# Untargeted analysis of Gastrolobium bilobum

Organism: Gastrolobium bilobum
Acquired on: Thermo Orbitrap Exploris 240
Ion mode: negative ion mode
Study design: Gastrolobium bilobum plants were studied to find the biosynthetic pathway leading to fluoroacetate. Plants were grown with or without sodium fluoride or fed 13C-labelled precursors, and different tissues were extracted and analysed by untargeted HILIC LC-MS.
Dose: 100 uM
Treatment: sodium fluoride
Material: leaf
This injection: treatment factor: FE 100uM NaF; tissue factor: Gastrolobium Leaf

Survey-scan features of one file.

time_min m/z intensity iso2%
2.11 135.0299 2.7e5 -
2.11 331.9956 1.5e5 -
2.11 285.9900 7.6e4 -
2.12 272.0866 1.5e5 -
2.12 66.0098 1.2e5 -
2.12 273.9786 7.6e4 -
2.12 305.0126 1.4e5 -
2.12 284.0988 6.3e4 -
2.12 294.0442 5.8e4 -
2.12 172.0228 4.7e5 -
2.12 189.0130 2.2e5 -
2.12 383.0835 2.1e5 -
2.12 318.0807 1.7e5 -
2.12 240.0100 1.5e5 -
2.12 313.0308 1.4e5 -
2.12 446.1518 1.3e5 -
2.12 418.1568 1.1e5 -
2.12 296.0626 8.4e4 -
2.12 167.0448 5.5e4 -
2.12 231.0599 4.2e5 -
2.12 210.0700 2.4e5 -
2.12 290.9689 2.3e5 -
2.12 245.9632 1.7e5 -
2.12 288.0314 1.1e5 -
2.12 207.0510 9.1e4 -
2.12 203.9602 7.8e4 -
2.13 237.0617 4.6e5 -
2.13 305.0489 3.4e5 -
2.13 331.9842 3.1e5 -
2.13 311.0223 2.5e5 -
2.13 401.1301 2.4e5 -
2.13 302.0718 1.7e5 -
2.13 236.0776 1.5e5 -
2.13 175.9418 1.4e5 -
2.13 267.9528 1.3e5 -
2.13 189.9402 1.2e5 -
2.13 258.0704 1.2e5 -
2.13 327.0933 1.1e5 -
2.13 429.1251 9.3e4 -
2.13 103.0037 5.5e4 -
2.13 421.0990 5.1e5 -
2.13 243.0347 4.5e5 -
2.13 254.0517 3.6e5 -
2.13 185.9474 2.2e5 -
2.13 357.1039 1.8e5 -
2.13 441.0716 1.6e5 -
2.13 248.9217 1.5e5 -
2.13 179.0019 1.0e5 -
2.13 355.0457 9.2e4 -
2.13 57.9832 5.8e4 -
2.13 517.1634 5.1e4 -
2.13 385.1213 4.7e5 -
2.13 249.9423 2.0e5 -
2.13 325.0778 8.9e4 -
2.13 141.9364 7.5e4 -
2.13 388.8755 5.7e4 -
2.13 301.9485 5.9e5 -
2.13 367.0744 4.9e5 -
2.13 188.9415 4.1e5 -
2.13 274.9726 2.7e5 -
2.13 341.0951 2.6e5 -
2.13 355.1107 2.0e5 -
2.13 186.9342 1.6e5 -
2.13 203.9366 1.6e5 -
2.13 157.9313 1.5e5 -
2.13 385.0848 1.2e5 -
2.13 227.0581 1.2e5 -
2.13 571.1203 1.2e5 -
2.13 257.9586 1.1e5 -
2.13 315.9755 9.8e4 -
2.13 142.9446 8.5e4 -
2.14 238.0429 4.0e5 -
2.14 527.1564 3.7e5 -
2.14 173.0091 2.0e5 -
2.14 309.0690 1.7e5 -
2.14 143.9520 1.4e5 -
2.14 115.0150 1.3e5 -
2.14 325.1004 9.1e4 -
2.14 72.0091 6.5e4 -
2.14 289.0404 2.2e5 -
2.14 339.0370 1.4e5 -
2.14 311.0844 7.2e4 -
2.14 273.0241 5.3e4 -
2.14 89.0356 3.8e5 -
2.14 549.1386 3.5e5 -
2.14 438.1114 5.2e5 -
2.14 176.0447 1.8e5 -
2.14 307.1008 1.8e5 -
2.14 111.0087 1.0e5 -
2.14 389.0579 7.2e4 -
2.14 146.0346 6.7e4 -
2.14 234.9352 6.2e4 -
2.14 527.1193 1.3e5 -
2.14 115.0037 1.1e5 -
2.14 493.0737 1.1e5 -
2.14 349.0363 8.9e4 -
2.14 227.0526 8.0e4 -
2.15 329.0828 6.7e5 -
2.15 129.0193 2.5e5 -
2.15 483.1183 1.4e5 -
2.15 180.0595 1.2e5 -
2.15 333.0417 9.6e4 -
2.15 393.0627 8.6e4 -
2.15 317.0101 7.9e4 -
2.15 144.9235 6.5e4 -
2.15 346.9785 6.0e4 -
2.15 167.0446 5.8e4 -
2.15 375.0521 6.5e5 -
2.15 323.1097 3.4e5 -
2.15 315.0421 2.4e5 -
2.15 166.0438 2.2e5 -
2.15 397.0703 1.7e5 -
2.15 105.0193 1.5e5 -
2.15 439.1165 1.3e5 -
2.15 404.0275 8.9e4 -
2.15 297.0313 7.4e4 -
2.15 353.0691 3.4e5 -
2.15 135.0299 3.2e5 -
2.15 163.0612 2.2e5 -
2.15 363.0246 1.8e5 -
2.15 317.9797 1.5e5 -
2.15 473.1625 1.2e5 -
2.15 416.0919 9.1e4 -
2.15 318.9800 8.8e4 -
2.15 269.9798 5.1e4 -
2.15 199.0337 6.5e5 -
2.15 507.1044 8.2e4 -
2.15 431.0115 7.2e4 -
2.15 323.0731 7.1e4 -
2.15 421.0566 6.8e4 -
2.16 216.0238 2.7e5 -
2.16 276.0337 1.9e5 -
2.16 267.0212 1.8e5 -
2.16 345.0916 1.2e5 -
2.16 230.9712 8.0e4 -
2.16 335.0082 7.8e4 -
2.16 68.9959 1.0e5 -
2.16 259.0436 1.1e5 -
2.16 300.0813 2.1e5 -
2.16 384.1230 1.4e5 -
2.16 322.0635 1.1e5 -
2.16 190.0358 5.9e4 -
2.17 231.9121 7.4e4 -
2.17 360.0912 6.5e4 -
2.17 338.1095 3.3e5 -
2.17 231.0234 1.5e5 -
2.17 454.1203 1.2e5 -
2.17 174.0884 8.5e4 -
2.17 484.1160 7.2e4 -
2.17 332.0190 7.0e4 -
2.17 353.0369 6.6e4 -
2.17 422.9490 6.5e4 -
2.17 135.0424 6.0e4 -
2.17 80.0016 5.4e4 -
2.17 128.0353 5.5e5 -
2.17 286.9739 4.9e5 -
2.17 337.0630 4.6e5 -
2.17 254.0517 3.4e5 -
2.17 331.9842 3.1e5 -
2.17 180.9813 2.9e5 -
2.17 102.0560 2.3e5 -
2.17 245.9712 1.9e5 -
2.17 347.0187 1.5e5 -
2.17 369.0002 1.2e5 -
2.17 354.9611 9.5e4 -
2.17 344.0826 8.8e4 -
2.17 295.0669 6.0e4 -
2.17 322.1004 5.1e4 -
2.17 214.0333 4.8e5 -
2.17 236.0152 2.9e5 -
2.17 431.0918 2.0e5 -
2.17 359.0451 1.4e5 -
2.17 326.1093 1.3e5 -
2.17 168.0280 1.0e5 -
2.17 488.1621 9.6e4 -
2.17 231.9512 7.3e4 -
2.17 325.0777 7.0e4 -
2.17 148.0333 6.5e4 -
2.17 99.0088 6.3e4 -
2.18 390.8704 4.3e5 11
2.18 237.0616 2.0e5 -
2.18 161.0456 9.0e4 -
2.18 408.8810 8.8e4 -
2.18 116.9285 8.8e4 -
2.18 278.0518 7.1e4 -
2.18 453.0740 6.8e4 -
2.18 209.0732 5.8e4 -
2.18 299.9192 6.8e5 -
2.18 311.1097 2.3e5 -
2.18 343.0457 1.1e5 -
2.18 304.0027 8.2e4 -
2.18 150.0489 7.5e4 -
2.18 191.0449 7.2e4 -
2.18 285.0821 7.1e4 -
2.18 211.0708 5.5e4 -
2.18 242.0518 6.4e5 -
2.18 293.0490 4.5e5 -
2.18 193.0601 1.6e5 -
2.18 313.9582 7.7e4 -
2.18 82.9719 5.8e4 -
2.18 132.8679 5.7e5 -
2.18 91.0082 3.1e5 -
2.19 327.0309 7.2e4 -
2.19 394.8906 5.6e4 -
2.19 219.0146 5.3e4 -
2.19 234.0232 5.3e4 -
2.19 276.0337 5.7e5 -
2.19 259.0436 2.3e5 -
2.19 383.0828 2.0e5 -
2.19 367.9065 8.4e4 -
2.19 250.0182 8.4e4 -
2.19 182.9778 7.4e4 -
2.19 96.0203 5.5e4 -
2.20 332.0836 3.3e5 -
2.20 269.0878 2.8e5 -
2.20 305.0645 2.1e5 -
2.20 461.1513 2.0e5 -
2.20 307.0619 7.1e4 -
2.20 252.0547 6.3e4 -
2.20 93.0079 4.6e5 -
2.20 387.1145 4.3e5 -
2.20 91.0000 3.4e5 -
2.20 377.0856 2.0e5 51
2.20 258.9159 1.4e5 -
2.20 455.1020 1.2e5 -
2.20 533.1728 1.1e5 -
2.20 197.9632 9.8e4 -
2.20 68.9958 9.6e4 -
2.20 604.1732 5.5e4 -
2.20 404.1046 4.1e5 -
2.20 171.0064 1.6e5 -
2.20 89.0244 4.5e5 -
2.20 146.9660 2.2e5 -
2.20 277.0371 5.5e4 -
2.21 547.1881 8.5e4 -
2.21 401.1300 2.4e5 -
2.21 469.1175 1.5e5 -
2.21 391.1016 1.1e5 -
2.21 355.1247 8.7e4 -
2.21 68.9959 8.2e4 -
2.21 235.9262 6.4e4 -
2.21 155.8741 5.2e4 -
2.21 418.1203 2.5e5 -
2.21 305.0127 1.4e5 -
2.21 420.0136 7.3e4 -
2.21 240.8708 6.9e4 -
2.22 331.0477 8.6e4 -
2.22 347.0344 1.2e5 -
2.22 291.0472 6.7e4 -
2.22 237.8712 5.2e4 -
2.22 202.0357 2.4e5 -
2.22 356.9794 2.1e5 -
2.22 361.9819 2.0e5 -
2.22 305.0491 1.7e5 -
2.22 249.9423 1.2e5 -
2.22 231.9437 9.8e4 -
2.22 192.0231 7.3e4 -
2.22 424.9670 6.9e4 -
2.22 339.8382 6.6e4 -
2.22 454.0841 6.5e4 -
2.22 221.9029 5.7e4 -
2.22 426.0463 5.3e4 -
2.22 330.0444 6.7e5 -
2.22 254.0517 3.4e5 -
2.22 454.1202 3.2e5 -
2.22 158.0459 2.9e5 -
2.22 248.9219 2.2e5 -
2.22 547.1031 2.1e5 -
2.22 325.0526 2.1e5 -
2.22 331.9841 2.0e5 -
2.22 376.0498 1.8e5 -
2.22 231.9468 1.3e5 -
2.22 402.9848 8.8e4 -
2.22 227.0608 6.4e4 -
2.22 134.0176 6.3e4 -
2.22 96.0454 5.9e4 -
2.22 396.0788 5.4e4 -
2.23 168.9812 1.8e5 -
2.23 218.0670 1.3e5 -
2.23 429.9689 8.7e4 -
2.23 408.8808 8.4e4 -
2.23 292.0052 7.2e4 -
2.23 219.0510 6.1e4 -
2.23 606.1886 5.6e4 -
2.23 317.0549 5.8e5 -
2.23 243.0180 5.2e5 -
2.23 398.0316 1.0e5 -
2.23 352.0262 9.7e4 -
2.23 68.9958 7.7e4 -
2.23 406.1204 6.2e5 -
2.23 389.1302 4.6e5 -
2.23 379.1013 3.4e5 34
2.23 343.1246 1.9e5 -
2.23 457.1176 1.4e5 -
2.23 535.1882 1.1e5 -
2.24 259.0435 2.2e5 -
2.24 250.0181 7.9e4 -
2.24 260.9162 6.6e4 -
2.24 126.9050 5.9e4 -
2.24 276.0337 5.0e5 -
2.24 93.0079 4.5e5 -
2.24 146.9660 3.6e5 -
2.24 197.9631 1.2e5 -
2.24 326.9034 9.2e4 -
2.24 129.9758 8.8e4 -
2.24 180.9731 8.3e4 -
2.24 405.1016 6.2e4 -
2.24 394.8905 6.2e4 -
2.24 248.9603 1.5e5 -
2.24 258.9160 1.3e5 -
2.24 68.9959 9.5e4 -
2.24 328.0586 7.7e4 -
2.24 327.0310 6.3e4 -
2.25 403.0468 7.8e4 -
2.25 352.0498 7.1e4 -
2.25 306.0767 5.0e5 -
2.25 335.0597 3.0e5 -
2.25 254.0154 2.2e5 -
2.25 226.9964 2.0e5 -
2.25 366.9971 7.1e4 -
2.25 330.0679 3.9e5 -
2.25 459.1355 1.7e5 -
2.25 391.8710 1.5e5 -
2.25 535.1515 1.1e5 -
2.25 221.9028 7.9e4 -
2.25 404.0528 6.4e4 -
2.25 231.9513 5.2e4 -
2.25 233.9360 3.6e5 -
2.25 248.9219 2.9e5 -
2.25 365.0491 2.8e5 -
2.25 383.1197 2.7e5 -
2.25 305.0490 2.4e5 -
2.25 188.9415 2.4e5 -
2.25 331.9842 2.4e5 -
2.25 249.9423 1.7e5 -
2.25 231.9469 1.5e5 -
2.25 387.0312 1.2e5 -
2.25 361.9948 1.1e5 -
2.25 381.0650 1.0e5 -
2.25 383.0831 7.9e4 -
2.25 254.0518 5.7e5 -
2.25 231.9437 1.1e5 -
2.25 355.0459 9.3e4 -
2.25 357.1039 7.5e4 -
2.26 341.1091 5.6e4 -
2.26 193.0353 8.8e4 -
2.26 377.0858 6.0e4 -
2.26 332.8693 5.8e4 -
2.26 401.1301 1.4e5 -
2.26 418.1204 1.3e5 -
2.26 187.1201 1.2e5 -
2.26 232.9451 6.8e4 -
2.26 391.1012 6.2e4 -
2.26 164.9570 2.0e5 -
2.26 355.1248 7.0e4 -
2.26 254.9266 5.1e4 -
2.27 284.9159 1.2e5 -
2.27 264.8819 6.7e4 -
2.27 316.8534 5.4e4 -
2.27 231.9164 1.5e5 -
2.27 186.9341 1.4e5 -
2.27 231.9194 1.1e5 -
2.27 189.9402 6.8e4 -
2.27 216.9284 3.2e5 -
2.27 185.9474 1.4e5 -
2.27 336.8875 1.4e5 -
2.27 218.9653 9.5e4 -
2.27 150.9707 8.7e4 -
2.27 346.9783 8.2e4 -
2.27 305.8852 7.9e4 -
2.27 227.0604 6.4e4 -
2.27 247.0225 5.9e4 -
2.27 360.0339 2.2e5 -
2.27 307.0436 1.2e5 -
2.27 532.8408 9.5e4 -
2.27 198.9179 7.7e4 -
2.27 233.0067 5.2e4 -
2.28 314.9054 5.4e5 -
2.28 307.0072 8.2e4 -
2.28 193.9078 6.3e4 -
2.28 460.9467 5.5e4 -
2.28 510.8594 2.2e5 -
2.28 387.8461 1.6e5 -
2.28 251.9891 6.1e4 -
2.28 266.9583 6.0e4 -
2.28 706.8130 8.4e4 -
2.28 608.8360 8.3e4 -
2.28 668.8151 7.5e4 -
2.28 178.9401 6.6e4 -
2.28 412.8824 6.3e5 -
2.28 196.8948 3.8e5 -
2.28 488.8773 3.2e5 -
2.28 444.8196 1.6e5 -
2.28 586.8077 8.6e4 -
2.28 586.8539 8.0e4 -
2.29 132.0302 4.8e5 -
2.29 142.9751 4.4e5 -
2.29 61.9884 4.0e5 -
2.29 289.8691 2.0e5 -
2.29 542.7965 9.1e4 -
